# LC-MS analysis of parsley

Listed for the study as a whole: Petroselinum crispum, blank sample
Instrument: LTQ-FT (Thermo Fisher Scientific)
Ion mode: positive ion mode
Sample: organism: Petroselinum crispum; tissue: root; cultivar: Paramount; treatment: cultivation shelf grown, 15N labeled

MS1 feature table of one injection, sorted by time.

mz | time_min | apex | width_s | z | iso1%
309.9739 | 10.02 | 1.6e5 | 51 | - | -
459.9655 | 10.02 | 1.3e5 | 51 | 2 | 74
624.9199 | 10.02 | 1.3e5 | 28 | - | -
402.9360 | 10.02 | 1.3e5 | 51 | - | -
563.8347 | 10.02 | 1.3e5 | 51 | - | -
959.6869 | 10.02 | 1.2e5 | 33 | - | -
351.0008 | 10.02 | 1.2e5 | 51 | - | -
568.9254 | 10.02 | 1.2e5 | 47 | - | -
612.6481 | 10.02 | 1.1e5 | 51 | - | -
582.8917 | 10.02 | 1.0e5 | 46 | - | -
666.9137 | 10.02 | 9.9e4 | 15 | - | -
401.9404 | 10.02 | 9.4e4 | 47 | - | -
652.9121 | 10.02 | 9.0e4 | 37 | - | -
747.0884 | 10.09 | 1.6e5 | 50 | - | -
1127.6414 | 10.09 | 1.5e5 | 37 | - | -
653.9103 | 10.09 | 1.5e5 | 32 | - | -
518.4631 | 10.09 | 1.3e5 | 50 | - | -
397.9577 | 10.09 | 1.3e5 | 51 | - | -
561.1944 | 10.09 | 1.3e5 | 50 | - | -
452.9510 | 10.09 | 1.3e5 | 47 | - | -
520.7134 | 10.09 | 1.1e5 | 50 | - | -
481.9459 | 10.09 | 1.1e5 | 46 | - | -
613.6919 | 10.09 | 1.1e5 | 37 | - | -
509.9388 | 10.09 | 1.1e5 | 51 | - | -
194.0591 | 10.09 | 9.4e4 | 37 | - | -
668.4062 | 10.09 | 7.6e4 | 28 | - | -
451.9493 | 10.15 | 1.4e5 | 54 | - | -
481.1335 | 10.15 | 1.2e5 | 42 | - | -
490.9414 | 10.15 | 1.1e5 | 50 | 3 | 124
610.8792 | 10.15 | 1.0e5 | 47 | - | -
219.9842 | 10.15 | 9.6e4 | 40 | - | -
754.8571 | 10.15 | 7.3e4 | 42 | - | -
280.9923 | 10.23 | 1.4e5 | 35 | - | -
583.8892 | 10.23 | 1.2e5 | 28 | - | -
492.9747 | 10.23 | 9.3e4 | 32 | - | -
324.2068 | 10.59 | 6.0e4 | 26 | - | -
348.7657 | 10.75 | 1.0e5 | 21 | - | -
516.7405 | 10.87 | 1.1e5 | 23 | - | -
282.8272 | 10.87 | 3.1e4 | 15 | - | -
382.7625 | 10.93 | 1.4e5 | 23 | - | -
690.6211 | 10.93 | 1.4e5 | 19 | - | -
624.6271 | 10.93 | 1.3e5 | 19 | - | -
556.6408 | 10.93 | 1.2e5 | 19 | - | -
522.6964 | 10.93 | 1.1e5 | 19 | - | -
540.6671 | 10.93 | 9.8e4 | 19 | - | -
348.8172 | 10.93 | 9.8e4 | 19 | - | -
612.6304 | 10.93 | 9.1e4 | 15 | - | -
450.7508 | 10.93 | 8.4e4 | 19 | - | -
674.6450 | 10.93 | 7.3e4 | 15 | - | -
584.7273 | 10.93 | 6.3e4 | 15 | - | -
214.8403 | 10.93 | 5.9e4 | 19 | - | -
500.7646 | 10.93 | 5.8e4 | 19 | - | -
196.8682 | 10.93 | 5.6e4 | 25 | - | -
712.5416 | 10.93 | 5.6e4 | 15 | - | -
596.6409 | 10.93 | 4.4e4 | 19 | - | -
416.8039 | 10.93 | 4.3e4 | 19 | - | -
332.8422 | 10.93 | 3.6e4 | 15 | - | -
600.7030 | 11.01 | 1.5e5 | 39 | - | -
298.8012 | 11.01 | 1.3e5 | 23 | - | -
722.5679 | 11.01 | 1.3e5 | 15 | - | -
432.7783 | 11.01 | 1.3e5 | 23 | - | -
550.6850 | 11.01 | 1.2e5 | 19 | - | -
466.7242 | 11.01 | 1.2e5 | 22 | - | -
534.7128 | 11.01 | 8.9e4 | 23 | - | -
806.5248 | 11.01 | 8.1e4 | 15 | - | -
876.5187 | 11.01 | 7.1e4 | 15 | - | -
366.7887 | 11.01 | 6.9e4 | 19 | - | -
686.6612 | 11.01 | 6.7e4 | 15 | - | -
716.6101 | 11.08 | 1.4e5 | 19 | - | -
852.5880 | 11.08 | 1.4e5 | 22 | - | -
768.6231 | 11.08 | 1.4e5 | 26 | - | -
684.6620 | 11.08 | 1.3e5 | 30 | - | -
936.5417 | 11.08 | 1.1e5 | 29 | - | -
718.6092 | 11.08 | 8.2e4 | 16 | - | -
350.8139 | 11.08 | 3.9e4 | 26 | - | -
276.8710 | 11.14 | 1.0e5 | 32 | - | -
360.8323 | 11.19 | 1.1e5 | 25 | - | -
494.8096 | 11.19 | 1.0e5 | 13 | - | -
512.7809 | 11.19 | 1.0e5 | 20 | - | -
850.6266 | 11.19 | 7.9e4 | 13 | - | -
679.7102 | 11.19 | 7.9e4 | 13 | - | -
190.9119 | 11.19 | 7.1e4 | 28 | - | -
832.6598 | 11.19 | 6.9e4 | 13 | - | -
258.8993 | 11.25 | 1.5e5 | 25 | - | -
714.6449 | 11.25 | 1.5e5 | 16 | - | -
1030.5189 | 11.25 | 1.2e5 | 13 | - | -
546.7285 | 11.25 | 1.2e5 | 20 | - | -
1046.4850 | 11.25 | 1.2e5 | 16 | - | -
882.5732 | 11.25 | 1.1e5 | 17 | - | -
410.8468 | 11.25 | 1.0e5 | 13 | - | -
866.5939 | 11.25 | 9.3e4 | 16 | - | -
462.7663 | 11.25 | 8.2e4 | 16 | - | -
1082.5385 | 11.25 | 7.0e4 | 13 | - | -
520.7197 | 11.25 | 5.2e4 | 32 | - | -
870.5635 | 11.29 | 1.2e5 | 29 | - | -
786.5984 | 11.35 | 1.4e5 | 32 | - | -
952.5313 | 11.35 | 1.3e5 | 16 | - | -
954.5241 | 11.35 | 1.2e5 | 13 | - | -
519.2117 | 11.35 | 1.1e5 | 41 | - | -
313.0710 | 11.41 | 1.4e5 | 14 | - | -
959.6852 | 11.72 | 1.4e5 | 24 | - | -
747.0910 | 11.77 | 1.5e5 | 34 | - | -
1382.1304 | 11.77 | 1.3e5 | 24 | - | -
612.6461 | 11.77 | 1.2e5 | 38 | - | -
444.1994 | 11.77 | 1.2e5 | 16 | - | -
675.7496 | 11.77 | 9.7e4 | 15 | - | -
1032.4458 | 11.81 | 1.4e5 | 14 | - | -
814.3524 | 11.88 | 1.4e5 | 16 | - | -
677.0160 | 11.88 | 1.3e5 | 21 | - | -
560.3237 | 11.92 | 1.5e5 | 30 | - | -
1120.6059 | 11.92 | 1.4e5 | 30 | - | -
519.7281 | 11.92 | 1.3e5 | 13 | - | -
172.0732 | 11.92 | 1.3e5 | 30 | - | -
1111.9667 | 11.92 | 1.3e5 | 14 | - | -
563.8350 | 11.92 | 9.8e4 | 38 | - | -
966.1301 | 11.92 | 7.6e4 | 11 | - | -
959.6705 | 11.96 | 1.6e5 | 18 | - | -
562.0724 | 11.96 | 1.4e5 | 34 | - | -
790.8089 | 11.96 | 1.2e5 | 16 | - | -
519.5865 | 11.96 | 9.1e4 | 34 | - | -
921.7031 | 11.99 | 1.4e5 | 11 | - | -
922.3729 | 11.99 | 1.0e5 | 15 | - | -
259.1065 | 12.06 | 7.4e4 | 15 | - | -
389.1241 | 12.29 | 5.3e4 | 21 | - | -
418.0744 | 12.29 | 4.8e4 | 17 | - | -
383.0944 | 12.37 | 1.5e5 | 30 | - | -
221.0420 | 12.37 | 1.4e5 | 23 | - | -
281.0629 | 12.37 | 1.1e5 | 27 | - | -
997.3563 | 12.37 | 9.2e4 | 14 | - | -
363.1634 | 12.37 | 5.2e4 | 23 | - | -
345.1389 | 12.43 | 1.5e5 | 22 | - | -
652.2341 | 12.43 | 1.1e5 | 18 | - | -
518.8401 | 12.43 | 3.8e4 | 18 | - | -
362.1678 | 12.43 | 3.1e4 | 13 | - | -
625.2323 | 12.48 | 1.4e5 | 20 | 1 | 25
847.2922 | 12.48 | 1.2e5 | 13 | - | -
784.2198 | 12.48 | 1.1e5 | 11 | - | -
614.3068 | 12.48 | 1.1e5 | 22 | - | -
864.3195 | 12.48 | 1.1e5 | 10 | - | -
361.1463 | 12.48 | 9.4e4 | 13 | - | -
1143.3833 | 12.48 | 9.0e4 | 13 | - | -
595.2183 | 12.48 | 7.2e4 | 11 | - | -
550.2347 | 12.48 | 7.1e4 | 13 | - | -
815.2796 | 12.48 | 7.1e4 | 23 | - | -
959.6809 | 12.48 | 5.5e4 | 18 | - | -
771.2911 | 12.48 | 4.0e4 | 13 | - | -
1107.3190 | 12.52 | 1.5e5 | 12 | - | -
207.1381 | 12.52 | 1.5e5 | 12 | - | -
865.3173 | 12.52 | 1.3e5 | 13 | 1 | 76
945.2662 | 12.52 | 7.5e4 | 15 | - | -
675.7477 | 12.52 | 5.1e4 | 12 | - | -
623.6771 | 12.52 | 4.8e4 | 10 | - | -
748.6443 | 12.52 | 4.7e4 | 27 | - | -
740.1644 | 12.52 | 4.0e4 | 10 | - | -
1190.4080 | 12.52 | 3.5e4 | 15 | - | -
520.7126 | 12.52 | 2.5e4 | 15 | - | -
603.1514 | 12.56 | 1.1e5 | 20 | 1 | 21
697.2672 | 12.63 | 7.1e4 | 10 | - | -
493.2001 | 12.63 | 4.3e4 | 16 | - | -
698.2622 | 12.63 | 2.7e4 | 11 | - | -
596.2195 | 12.63 | 2.5e4 | 10 | - | -
651.2476 | 12.63 | 2.3e4 | 11 | - | -
813.2452 | 12.68 | 3.1e4 | 11 | - | -
447.1834 | 12.82 | 7.6e4 | 15 | - | -
278.1130 | 12.87 | 7.7e4 | 15 | - | -
1029.3740 | 12.87 | 6.5e4 | 15 | - | -
843.0972 | 12.87 | 5.4e4 | 36 | - | -
518.4628 | 12.87 | 5.3e4 | 15 | - | -
730.2932 | 12.87 | 3.9e4 | 36 | - | -
560.3225 | 12.87 | 3.7e4 | 45 | - | -
433.1688 | 12.87 | 2.9e4 | 42 | - | -
1108.3795 | 12.92 | 1.5e5 | 28 | 1 | 51
1369.9704 | 12.92 | 1.0e5 | 25 | - | -
1027.8550 | 12.92 | 8.6e4 | 31 | 1 | 24
1279.4385 | 12.92 | 8.2e4 | 31 | - | -
750.2029 | 12.92 | 6.5e4 | 22 | - | -
516.9747 | 12.92 | 6.3e4 | 42 | - | -
562.0739 | 12.92 | 6.3e4 | 36 | - | -
563.8330 | 12.92 | 4.4e4 | 30 | - | -
145.0493 | 12.92 | 4.0e4 | 36 | - | -
286.0911 | 12.92 | 3.9e4 | 13 | - | -
846.0701 | 12.92 | 3.6e4 | 14 | - | -
520.7131 | 12.92 | 3.5e4 | 45 | - | -
610.5680 | 12.92 | 3.4e4 | 21 | - | -
417.1729 | 12.98 | 1.3e5 | 25 | - | -
973.3177 | 12.98 | 8.4e4 | 14 | - | -
427.1565 | 12.98 | 7.6e4 | 19 | - | -
1199.9063 | 12.98 | 6.7e4 | 16 | - | -
562.9524 | 12.98 | 5.4e4 | 18 | - | -
707.2221 | 12.98 | 5.4e4 | 22 | - | -
259.0810 | 12.98 | 4.8e4 | 28 | - | -
613.6893 | 12.98 | 4.1e4 | 22 | - | -
677.0221 | 12.98 | 4.0e4 | 45 | - | -
829.2826 | 13.03 | 1.5e5 | 22 | 1 | 30
365.1051 | 13.03 | 8.8e4 | 55 | - | -
991.3284 | 13.03 | 6.1e4 | 25 | - | -
1099.3581 | 13.03 | 4.9e4 | 25 | - | -
363.0683 | 13.08 | 8.8e4 | 25 | - | -
307.1022 | 13.08 | 8.8e4 | 28 | - | -
504.1915 | 13.08 | 6.9e4 | 22 | - | -
